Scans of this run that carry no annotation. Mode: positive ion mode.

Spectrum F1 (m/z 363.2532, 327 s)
{"data": [[247.125, 100], [345.199, 50], [99.101, 40], [265.175, 20], [148.867, 16], [346.089, 11], [327.274, 8], [195.127, 5], [318.145, 5], [233.181, 4], [331.246, 4], [245.069, 4], [303.095, 4], [313.168, 3], [317.246, 3], [323.123, 3], [321.227, 2], [300.178, 2], [196.208, 2], [347.044, 2], [162.953, 2], [291.187, 2]]}

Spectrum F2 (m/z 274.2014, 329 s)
{"data": [[203.032, 100], [170.002, 19], [201.017, 15], [196.112, 12], [201.045, 10], [214.085, 8], [116.968, 8], [231.064, 7], [173.128, 6], [239.128, 5], [98.975, 5], [233.855, 4], [105.938, 4], [237.177, 3], [165.099, 3], [224.876, 3], [94.936, 3], [181.198, 3]]}

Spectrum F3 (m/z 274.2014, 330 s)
{"data": [[202.962, 100], [257.085, 63], [229.157, 47], [256.045, 29], [238.950, 21], [211.146, 17], [197.057, 8], [232.114, 8], [201.033, 8], [215.103, 8], [233.177, 6], [214.098, 5], [230.074, 5], [153.008, 4], [158.945, 3], [202.186, 3], [206.028, 3], [113.111, 3], [173.127, 3], [242.071, 3], [245.190, 3], [194.246, 2]]}

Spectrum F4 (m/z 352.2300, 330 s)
{"data": [[275.128, 100], [113.060, 39], [307.154, 29], [233.117, 11], [207.101, 10], [141.054, 6], [243.101, 5], [99.044, 4], [97.065, 4], [215.107, 4], [131.071, 4], [289.144, 3], [201.090, 3], [101.060, 3], [166.854, 2], [206.973, 2]]}

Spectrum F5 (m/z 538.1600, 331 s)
{"data": [[149.045, 100], [301.059, 88], [299.062, 69], [283.049, 62], [281.051, 55], [346.975, 35], [300.062, 32], [282.052, 28], [151.042, 26], [417.034, 25], [167.055, 19], [221.085, 14], [361.026, 14], [345.978, 12], [344.977, 12], [150.044, 11], [328.963, 11], [343.015, 11], [225.046, 10], [223.063, 9], [174.148, 8], [169.054, 6]]}

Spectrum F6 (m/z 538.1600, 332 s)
{"data": [[521.069, 100], [505.084, 33], [282.967, 11], [280.963, 8], [281.954, 5], [504.215, 3], [493.172, 2], [298.858, 1], [475.266, 1], [505.873, 1]]}

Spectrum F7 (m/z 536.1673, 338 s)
{"data": [[299.062, 100], [281.052, 81], [149.045, 60], [415.037, 41], [344.977, 27], [359.029, 14], [221.084, 13], [167.055, 13], [223.064, 12], [341.018, 10], [326.966, 7], [239.095, 6], [225.043, 6], [147.066, 4], [355.069, 3], [283.030, 2], [399.004, 1]]}

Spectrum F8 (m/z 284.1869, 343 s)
{"data": [[239.080, 100], [266.137, 21], [267.209, 18], [248.297, 4], [242.145, 3], [225.090, 3], [224.082, 2], [256.271, 2], [240.057, 2], [223.077, 2], [208.122, 2], [195.181, 2], [163.099, 1], [214.159, 1], [252.133, 1], [193.016, 1], [226.894, 1], [203.141, 1], [220.185, 1], [123.099, 1], [196.046, 1]]}

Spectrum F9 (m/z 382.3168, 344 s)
{"data": [[250.112, 100], [103.076, 23], [182.049, 13], [194.049, 5], [161.132, 3], [297.274, 2], [233.226, 2], [246.171, 2], [261.273, 2], [207.946, 2], [282.696, 2], [159.838, 2], [106.847, 2]]}

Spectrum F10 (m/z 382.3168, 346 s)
{"data": [[103.125, 100], [337.184, 57], [175.030, 51], [364.213, 33], [250.066, 32], [365.277, 22], [319.138, 12], [338.100, 7], [322.155, 5], [324.284, 5], [323.133, 5], [292.209, 4], [232.175, 4], [336.356, 4], [222.122, 3], [161.201, 3], [251.139, 3], [228.149, 3], [346.165, 3], [179.145, 3], [325.244, 3], [308.326, 3]]}

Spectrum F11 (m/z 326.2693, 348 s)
{"data": [[250.966, 100], [308.310, 38], [281.126, 25], [309.228, 14], [263.175, 12], [174.880, 12], [267.210, 5], [284.134, 5], [291.244, 5], [281.984, 4], [197.040, 4], [163.069, 3], [225.166, 3], [249.239, 2], [226.849, 2], [242.192, 2], [186.157, 2], [283.300, 2], [220.263, 2], [266.279, 2], [239.236, 2], [203.209, 2]]}

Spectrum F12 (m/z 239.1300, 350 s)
{"data": [[163.026, 100], [221.134, 77], [133.110, 23], [203.230, 22], [222.085, 10], [193.131, 9], [197.126, 9], [117.112, 9], [161.137, 7], [155.083, 6], [198.014, 5], [179.037, 5], [183.154, 4], [211.126, 4], [137.171, 4], [113.142, 4], [198.883, 3], [150.029, 3], [139.143, 3], [151.133, 3], [175.184, 2], [207.184, 2]]}

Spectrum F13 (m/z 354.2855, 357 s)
{"data": [[103.022, 100], [174.989, 65], [337.187, 37], [309.132, 10], [336.293, 7], [267.129, 2], [291.327, 2], [295.067, 2], [163.156, 1], [319.281, 1], [313.018, 1], [311.835, 1], [277.190, 1], [293.317, 1], [337.918, 1]]}

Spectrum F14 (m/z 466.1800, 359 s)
{"data": [[449.147, 100], [448.120, 35], [421.207, 20], [403.263, 17], [449.930, 7], [123.089, 6], [385.228, 6], [345.236, 6], [434.302, 5], [408.168, 5], [369.354, 4], [295.123, 3], [115.015, 3], [421.980, 3], [344.395, 3], [373.764, 3], [181.017, 3], [262.185, 3], [387.209, 2], [393.360, 2], [113.110, 2], [276.119, 2]]}

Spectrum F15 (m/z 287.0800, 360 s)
{"data": [[177.022, 100], [269.139, 25], [270.227, 16], [242.181, 15], [227.058, 14], [255.159, 7], [231.157, 6], [243.089, 4], [224.954, 4], [191.231, 3], [185.149, 3], [187.098, 3], [213.097, 3], [205.021, 3], [251.105, 3], [201.156, 3], [239.051, 3], [252.226, 2], [229.774, 2], [241.281, 2], [217.202, 2], [207.177, 2]]}

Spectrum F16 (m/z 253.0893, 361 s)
{"data": [[235.144, 100], [217.164, 19], [195.105, 17], [207.236, 15], [211.153, 12], [197.161, 9], [193.227, 9], [175.177, 8], [137.120, 7], [147.194, 5], [177.089, 5], [169.041, 5], [235.996, 5], [123.127, 4], [125.099, 4], [221.233, 4], [209.060, 3], [97.131, 3], [135.100, 3], [225.205, 3], [141.127, 3], [127.148, 3]]}

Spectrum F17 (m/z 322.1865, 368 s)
{"data": [[277.110, 100], [304.291, 16], [290.143, 12], [305.206, 7], [262.249, 5], [278.157, 4], [234.241, 3], [240.990, 3], [275.846, 2], [231.154, 2], [252.315, 2], [203.107, 2], [289.311, 2], [187.146, 2], [210.889, 1], [246.131, 1], [221.222, 1], [113.034, 1], [242.284, 1], [213.161, 1], [185.139, 1], [167.162, 1]]}

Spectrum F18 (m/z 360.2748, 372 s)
{"data": [[301.154, 100], [283.136, 53], [144.969, 42], [85.036, 34], [181.061, 18], [315.128, 13], [163.081, 10], [199.140, 10], [297.154, 6], [144.123, 5], [342.205, 5], [103.085, 4], [343.244, 3], [300.312, 3], [301.908, 2], [97.126, 1], [157.100, 1], [283.898, 1], [191.182, 1], [279.231, 1], [187.032, 1]]}

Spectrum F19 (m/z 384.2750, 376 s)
{"data": [[384.278, 100], [163.055, 59], [339.300, 34], [103.072, 26], [337.207, 24], [325.251, 22], [175.106, 21], [205.195, 20], [181.078, 17], [366.180, 16], [84.989, 16], [307.236, 14], [187.145, 13], [223.136, 12], [144.945, 11], [177.149, 9], [121.138, 8], [321.209, 8], [367.308, 7], [161.122, 5], [324.387, 4], [144.056, 4]]}

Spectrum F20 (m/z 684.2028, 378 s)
{"data": [[359.029, 100], [341.018, 62], [355.070, 56], [221.084, 36], [225.043, 32], [429.089, 31], [149.045, 29], [285.010, 18], [239.095, 14], [299.062, 13], [281.051, 12], [400.985, 9], [475.004, 7], [418.999, 5], [167.055, 5], [223.064, 5], [266.999, 4], [147.066, 3], [415.040, 3], [346.235, 2], [398.972, 2], [251.128, 2]]}

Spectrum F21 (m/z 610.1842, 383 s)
{"data": [[355.070, 100], [285.010, 31], [221.084, 27], [299.062, 21], [149.045, 15], [281.051, 14], [239.095, 13], [400.985, 10], [415.037, 9], [425.327, 7], [418.996, 6], [266.999, 5], [344.976, 4], [167.055, 4], [326.967, 2], [225.043, 2], [489.057, 2], [147.065, 1], [359.030, 1], [373.079, 1], [268.981, 1]]}

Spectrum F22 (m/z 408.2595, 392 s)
{"data": [[363.297, 100], [390.267, 66], [345.141, 52], [278.140, 25], [391.267, 18], [123.001, 15], [99.082, 14], [329.148, 13], [97.069, 12], [169.064, 11], [353.039, 10], [295.234, 10], [109.126, 10], [311.180, 9], [197.193, 8], [115.089, 7], [327.134, 7], [373.101, 6], [276.256, 6], [140.991, 6], [293.330, 6], [287.216, 6]]}

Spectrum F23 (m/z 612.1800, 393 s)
{"data": [[357.068, 100], [355.070, 59], [356.070, 40], [221.084, 32], [285.010, 27], [149.045, 26], [287.006, 21], [239.095, 18], [281.051, 16], [301.059, 15], [299.062, 15], [286.011, 14], [402.985, 13], [417.032, 13], [222.085, 12], [223.080, 12], [283.048, 12], [420.993, 7], [167.056, 6], [300.065, 6], [419.986, 5], [581.626, 5]]}

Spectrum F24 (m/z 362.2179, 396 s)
{"data": [[247.155, 100], [345.203, 46], [99.046, 41], [149.010, 25], [265.162, 22], [318.177, 15], [346.266, 13], [302.985, 12], [327.294, 9], [300.356, 6], [305.229, 5], [287.260, 3], [281.027, 3], [177.078, 3], [304.018, 3], [233.214, 3], [183.101, 3], [335.201, 2], [251.285, 2], [167.157, 2], [307.239, 2], [258.273, 2]]}

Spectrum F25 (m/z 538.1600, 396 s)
{"data": [[301.059, 100], [149.045, 98], [417.035, 82], [283.048, 79], [299.062, 75], [281.051, 57], [300.063, 39], [346.974, 28], [282.052, 27], [167.055, 20], [361.026, 20], [151.042, 20], [221.085, 14], [150.044, 14], [344.976, 11], [223.066, 11], [343.017, 10], [415.036, 9], [239.096, 9], [147.066, 8], [416.037, 8], [328.964, 7]]}

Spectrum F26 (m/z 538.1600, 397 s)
{"data": [[521.149, 100], [505.117, 38], [282.996, 15], [520.407, 13], [281.085, 9], [282.037, 3], [493.329, 3], [475.418, 2], [506.017, 1], [522.015, 1]]}

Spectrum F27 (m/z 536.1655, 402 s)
{"data": [[299.062, 100], [281.052, 80], [149.045, 58], [415.037, 38], [344.977, 27], [359.029, 14], [221.085, 13], [167.056, 12], [341.018, 10], [223.064, 9], [326.966, 8], [239.095, 6], [147.066, 6], [225.043, 4], [355.071, 3], [283.032, 2], [297.086, 1], [207.032, 1], [100.112, 1]]}

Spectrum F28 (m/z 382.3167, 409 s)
{"data": [[103.075, 100], [337.076, 57], [175.187, 50], [364.208, 31], [365.382, 16], [323.359, 10], [319.222, 7], [346.187, 6], [324.253, 5], [97.114, 5], [263.190, 3], [354.126, 3], [163.167, 3], [322.078, 3], [340.041, 3], [338.036, 3], [373.348, 3], [99.121, 2], [329.335, 2], [334.139, 2], [327.025, 2], [250.280, 2]]}

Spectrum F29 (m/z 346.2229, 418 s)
{"data": [[301.102, 100], [113.023, 72], [283.201, 15], [302.106, 13], [329.268, 12], [328.210, 12], [286.126, 5], [272.304, 4], [173.057, 2], [288.248, 2], [310.260, 2], [223.196, 2], [169.172, 2], [216.119, 2], [303.233, 1], [213.192, 1], [199.241, 1], [165.156, 1], [267.163, 1], [218.043, 1], [258.176, 1], [215.012, 1]]}

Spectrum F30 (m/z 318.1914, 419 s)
{"data": [[301.125, 100], [113.009, 19], [300.187, 18], [273.177, 13], [283.186, 5], [255.197, 5], [169.092, 3], [108.938, 3], [241.109, 3], [310.247, 2], [258.230, 2], [286.180, 2], [173.153, 2], [133.113, 1], [212.912, 1], [237.297, 1], [260.083, 1], [226.221, 1], [215.240, 1], [128.059, 1], [151.093, 1], [195.177, 1]]}

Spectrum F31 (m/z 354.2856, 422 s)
{"data": [[103.042, 100], [175.046, 72], [337.229, 38], [336.322, 12], [309.180, 8], [291.231, 2], [255.097, 2], [319.313, 1], [294.142, 1], [266.987, 1], [301.148, 1]]}

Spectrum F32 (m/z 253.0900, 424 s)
{"data": [[235.203, 100], [211.053, 31], [217.276, 19], [195.149, 18], [193.049, 17], [207.230, 12], [169.073, 10], [197.124, 9], [179.118, 8], [221.197, 7], [177.107, 6], [123.106, 5], [125.118, 5], [143.059, 4], [137.107, 4], [209.133, 4], [139.097, 4], [225.219, 3], [211.866, 3], [189.131, 3], [236.103, 3], [120.983, 3]]}

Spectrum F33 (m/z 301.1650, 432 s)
{"data": [[283.241, 100], [240.172, 99], [256.951, 16], [255.176, 13], [241.041, 12], [265.194, 12], [256.270, 11], [284.293, 10], [259.943, 10], [259.133, 8], [237.976, 6], [227.130, 6], [219.155, 6], [163.041, 5], [191.071, 5], [231.161, 5], [131.011, 5], [257.948, 5], [271.067, 5], [229.164, 5], [223.186, 4], [241.980, 4]]}

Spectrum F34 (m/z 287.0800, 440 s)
{"data": [[177.069, 100], [269.138, 35], [231.050, 16], [270.221, 16], [225.069, 7], [177.889, 7], [243.133, 7], [227.132, 7], [245.182, 6], [217.232, 5], [242.140, 5], [259.242, 5], [205.214, 4], [241.205, 4], [255.191, 3], [197.190, 3], [245.973, 3], [229.184, 3], [219.212, 3], [270.941, 2], [243.957, 2], [167.150, 2]]}

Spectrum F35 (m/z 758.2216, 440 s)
{"data": [[149.045, 100], [299.062, 95], [281.051, 68], [359.028, 63], [184.073, 41], [225.043, 33], [221.085, 33], [344.976, 31], [285.010, 29], [341.018, 29], [167.056, 22], [415.037, 20], [355.069, 20], [326.965, 12], [239.095, 12], [386.669, 7], [324.980, 7], [405.012, 6], [275.231, 6], [714.968, 6], [386.424, 5], [484.664, 5]]}

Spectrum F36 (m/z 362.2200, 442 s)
{"data": [[344.252, 100], [317.256, 83], [345.296, 81], [299.195, 78], [232.176, 55], [304.104, 43], [318.110, 22], [123.130, 19], [320.048, 18], [219.155, 18], [281.214, 17], [327.223, 14], [302.277, 12], [320.996, 12], [199.128, 11], [315.162, 9], [99.025, 8], [330.229, 8], [153.025, 8], [97.088, 7], [250.259, 7], [273.004, 7]]}

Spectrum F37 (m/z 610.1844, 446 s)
{"data": [[355.070, 100], [285.010, 29], [221.085, 26], [299.062, 20], [149.045, 16], [281.052, 14], [239.095, 13], [400.985, 10], [415.036, 9], [418.996, 6], [425.326, 6], [344.976, 5], [266.999, 5], [167.055, 3], [225.043, 2], [268.979, 1], [489.054, 1], [147.066, 1]]}

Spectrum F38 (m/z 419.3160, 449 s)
{"data": [[274.981, 100], [127.051, 45], [293.214, 34], [401.252, 27], [149.013, 13], [374.328, 11], [375.350, 8], [265.298, 8], [402.214, 7], [247.138, 4], [273.047, 4], [347.170, 4], [360.945, 4], [338.252, 4], [373.363, 3], [359.216, 3], [405.032, 3], [356.201, 3], [383.147, 3], [301.103, 2], [362.135, 2], [377.132, 2]]}

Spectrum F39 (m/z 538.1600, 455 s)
{"data": [[301.059, 100], [149.045, 95], [417.035, 86], [299.062, 85], [283.048, 83], [281.051, 69], [300.063, 48], [346.975, 33], [282.052, 32], [151.041, 26], [361.028, 25], [167.055, 16], [343.016, 13], [344.975, 11], [221.083, 11], [150.043, 11], [416.037, 10], [341.019, 10], [328.963, 9], [415.039, 8], [147.066, 8], [223.064, 8]]}

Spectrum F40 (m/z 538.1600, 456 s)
{"data": [[521.163, 100], [505.096, 46], [283.044, 12], [520.313, 12], [281.090, 9], [282.014, 5], [493.369, 3], [521.981, 3], [475.099, 2], [465.251, 2], [299.059, 2], [505.931, 1], [480.229, 1], [210.978, 1]]}

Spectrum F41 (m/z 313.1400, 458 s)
{"data": [[205.053, 100], [295.196, 51], [253.188, 21], [271.260, 21], [91.105, 21], [281.229, 16], [239.140, 16], [267.168, 13], [183.025, 12], [149.183, 11], [225.205, 7], [296.053, 7], [213.167, 7], [128.940, 5], [263.238, 5], [257.290, 4], [268.028, 4], [111.059, 4], [183.963, 3], [277.248, 3], [241.188, 3], [270.288, 3]]}

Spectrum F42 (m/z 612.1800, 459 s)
{"data": [[357.068, 100], [355.070, 61], [356.070, 36], [221.084, 28], [149.045, 27], [285.010, 27], [287.007, 25], [299.062, 19], [239.095, 16], [281.052, 15], [283.048, 15], [301.058, 14], [286.011, 13], [417.034, 12], [223.080, 12], [402.983, 11], [420.995, 8], [300.062, 8], [222.085, 8], [346.976, 8], [241.091, 6], [401.986, 6]]}

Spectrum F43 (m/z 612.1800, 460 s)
{"data": [[357.080, 100], [355.069, 52], [356.104, 37], [594.389, 9], [373.204, 8], [579.074, 8], [595.310, 8], [567.404, 7], [221.086, 6], [427.411, 6], [556.073, 5], [281.091, 5], [283.090, 5], [491.235, 4], [549.382, 3], [282.059, 3], [593.480, 3], [522.539, 3], [531.459, 3], [371.216, 3], [297.100, 2], [269.079, 2]]}

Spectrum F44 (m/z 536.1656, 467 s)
{"data": [[299.062, 100], [281.051, 74], [149.045, 68], [344.976, 37], [415.037, 13], [167.056, 12], [221.084, 12], [359.029, 12], [326.966, 10], [225.043, 9], [341.018, 9], [223.064, 8], [147.066, 6], [239.095, 6], [283.031, 3], [324.987, 2], [184.074, 2], [355.070, 2], [285.008, 1]]}

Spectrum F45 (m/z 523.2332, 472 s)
{"data": [[505.255, 100], [465.436, 40], [463.402, 34], [506.289, 29], [464.702, 24], [504.351, 24], [425.470, 19], [462.438, 18], [194.980, 17], [478.821, 12], [507.203, 12], [438.777, 11], [460.401, 11], [285.119, 10], [124.105, 10], [495.426, 10], [440.663, 10], [435.279, 9], [449.341, 9], [297.221, 8], [421.052, 7], [494.679, 7]]}

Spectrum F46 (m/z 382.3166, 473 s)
{"data": [[103.025, 100], [175.082, 69], [337.183, 34], [364.229, 28], [365.277, 16], [319.239, 9], [338.123, 5], [324.309, 4], [347.316, 3], [322.145, 3], [301.086, 3], [185.146, 3], [308.151, 2], [119.048, 2], [351.938, 2], [195.169, 2], [219.112, 2], [339.211, 2], [303.296, 2], [217.205, 2], [296.182, 2], [350.310, 2]]}

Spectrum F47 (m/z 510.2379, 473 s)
{"data": [[433.154, 100], [387.193, 74], [465.180, 66], [331.131, 59], [409.118, 35], [377.092, 34], [369.183, 10], [184.073, 3], [313.120, 3], [447.171, 2], [117.010, 2], [321.029, 2], [179.046, 1], [104.107, 1], [353.055, 1]]}

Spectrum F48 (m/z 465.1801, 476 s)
{"data": [[433.193, 100], [387.211, 65], [409.151, 49], [448.249, 5], [447.403, 5], [331.178, 4], [388.072, 3], [434.428, 2], [377.123, 2], [420.378, 2], [259.113, 1], [369.394, 1], [446.437, 1]]}

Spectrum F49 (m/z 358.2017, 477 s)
{"data": [[312.973, 100], [229.153, 70], [156.098, 59]]}

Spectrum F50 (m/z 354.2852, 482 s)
{"data": [[103.031, 100], [175.019, 62], [337.218, 33], [336.156, 11], [309.160, 6], [291.183, 2], [255.190, 2], [267.057, 2], [296.073, 2], [318.216, 1]]}

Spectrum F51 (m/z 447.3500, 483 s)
{"data": [[391.072, 100], [289.095, 31], [431.052, 26], [141.046, 19], [307.088, 10], [392.130, 8], [402.022, 5], [429.435, 5], [430.293, 4], [384.212, 2], [389.363, 2], [405.229, 2], [311.229, 2], [411.131, 2], [166.980, 2], [366.116, 1], [148.947, 1], [327.172, 1], [289.888, 1]]}

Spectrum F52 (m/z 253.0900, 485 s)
{"data": [[235.194, 100], [211.010, 27], [195.069, 25], [217.189, 15], [207.192, 15], [193.086, 7], [197.056, 7], [151.154, 6], [236.260, 6], [135.082, 5], [221.082, 5], [225.176, 5], [175.127, 5], [161.144, 4], [153.114, 4], [209.133, 4], [169.099, 4], [177.070, 3], [181.133, 3], [112.009, 3], [189.214, 3], [147.023, 3]]}

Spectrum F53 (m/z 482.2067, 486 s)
{"data": [[464.346, 100], [465.383, 83], [437.099, 48], [419.283, 46], [426.223, 29], [437.953, 22], [473.518, 15], [291.263, 12], [388.016, 12], [297.176, 10], [341.159, 10], [447.383, 9], [401.200, 8], [380.411, 8], [439.948, 8], [352.267, 7], [222.256, 7], [265.225, 7], [429.449, 7], [379.228, 7], [211.271, 7], [410.379, 6]]}

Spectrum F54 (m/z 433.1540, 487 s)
{"data": [[388.171, 100], [377.046, 52], [320.993, 36], [322.861, 15], [387.190, 14], [415.285, 7], [389.175, 3], [210.954, 3], [208.852, 2], [347.104, 2], [345.130, 2], [289.200, 2], [318.925, 2], [322.003, 2], [378.069, 2], [416.318, 2], [127.122, 2], [146.997, 2], [141.147, 2], [275.135, 1], [245.034, 1], [279.174, 1]]}

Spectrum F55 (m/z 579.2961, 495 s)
{"data": [[561.212, 100], [465.404, 60], [534.303, 42], [562.097, 37], [466.218, 27], [516.460, 25], [421.264, 23], [522.891, 21], [518.668, 21], [520.620, 20], [505.442, 18], [425.474, 17], [238.211, 17], [521.401, 16], [313.380, 16], [552.762, 16], [494.144, 14], [519.481, 14], [517.415, 13], [448.732, 13], [503.449, 13], [447.293, 13]]}

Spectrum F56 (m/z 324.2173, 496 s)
{"data": [[279.081, 100], [306.199, 25], [307.218, 21], [265.056, 5], [293.339, 4], [263.907, 3], [279.964, 3], [219.137, 2], [234.107, 2], [288.346, 2], [282.199, 2], [265.996, 2], [289.073, 2], [283.003, 2], [270.244, 2], [226.049, 1], [304.304, 1], [252.129, 1], [193.048, 1]]}

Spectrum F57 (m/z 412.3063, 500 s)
{"data": [[367.218, 100], [191.134, 99], [353.184, 39], [209.200, 35], [215.145, 32], [335.185, 32], [394.241, 31], [395.220, 31], [251.152, 29], [349.184, 28], [144.982, 24], [121.078, 20], [103.051, 20], [85.000, 18], [135.085, 17], [205.075, 15], [370.410, 14], [233.214, 14], [149.077, 13], [189.083, 11], [352.098, 10], [125.079, 10]]}

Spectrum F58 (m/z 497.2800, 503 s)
{"data": [[245.094, 100], [189.031, 53], [197.057, 32], [97.005, 31], [401.208, 24], [371.188, 20], [301.156, 16], [241.062, 15], [181.026, 15], [441.136, 13], [315.124, 12], [184.074, 9], [314.124, 7], [111.091, 7], [457.051, 7], [183.033, 7], [428.201, 6], [415.301, 6], [320.981, 6], [271.100, 5], [355.148, 5], [101.942, 5]]}

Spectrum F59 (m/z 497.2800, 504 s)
{"data": [[419.286, 100], [465.235, 68], [479.189, 55], [441.146, 51], [401.320, 39], [111.122, 27], [447.280, 21], [434.478, 16], [440.323, 15], [480.089, 12], [197.184, 9], [452.373, 8], [442.205, 7], [439.436, 6], [420.349, 5], [184.143, 4], [267.174, 4], [480.753, 3], [371.391, 3], [315.149, 3], [449.061, 3], [461.243, 3]]}

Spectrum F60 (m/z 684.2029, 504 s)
{"data": [[359.029, 100], [355.070, 60], [341.018, 57], [221.085, 38], [429.089, 34], [225.043, 31], [149.045, 24], [285.010, 21], [239.095, 16], [299.062, 14], [281.052, 12], [400.984, 10], [418.997, 6], [167.056, 5], [475.002, 4], [324.988, 3], [207.034, 3], [489.062, 3], [161.874, 2], [208.152, 2], [237.767, 2], [317.676, 2]]}

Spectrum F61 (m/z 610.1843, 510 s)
{"data": [[355.070, 100], [285.010, 31], [221.085, 28], [299.062, 20], [281.051, 16], [149.045, 15], [239.095, 14], [400.985, 12], [415.037, 9], [115.123, 6], [418.996, 6], [344.977, 5], [266.999, 4], [425.326, 4], [225.043, 3], [167.055, 3], [489.055, 2], [116.127, 2], [326.967, 2], [373.080, 1], [147.066, 1], [128.107, 1]]}

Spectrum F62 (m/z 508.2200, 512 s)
{"data": [[463.111, 100], [490.458, 27], [421.321, 26], [445.272, 19], [489.523, 13], [122.102, 12], [464.993, 9], [491.372, 6], [448.419, 6], [420.340, 5], [450.660, 5], [464.016, 4], [432.012, 4], [265.126, 4], [395.173, 4], [123.111, 3], [195.190, 3], [367.241, 3], [407.230, 3], [361.278, 3], [374.389, 3], [307.233, 2]]}

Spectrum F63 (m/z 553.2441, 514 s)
{"data": [[495.155, 100], [535.302, 47], [493.422, 16], [465.333, 14], [497.179, 13], [536.188, 12], [466.440, 9], [508.108, 7], [477.109, 7], [532.359, 7], [369.319, 7], [365.327, 6], [455.175, 6], [534.127, 6], [313.064, 6], [381.323, 6], [467.379, 6], [405.069, 5], [520.134, 5], [367.188, 5], [375.193, 5], [469.170, 5]]}

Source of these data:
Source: Mus musculus
Instrument: LTQ Orbitrap Velos
This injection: material: lung; time: 4 days; method: lipidomics LC-MS/MS positive mode, LTQ Orbitrap Velos
Title: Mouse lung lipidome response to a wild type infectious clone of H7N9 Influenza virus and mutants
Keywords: omics, lipidomics, H7N9
Repository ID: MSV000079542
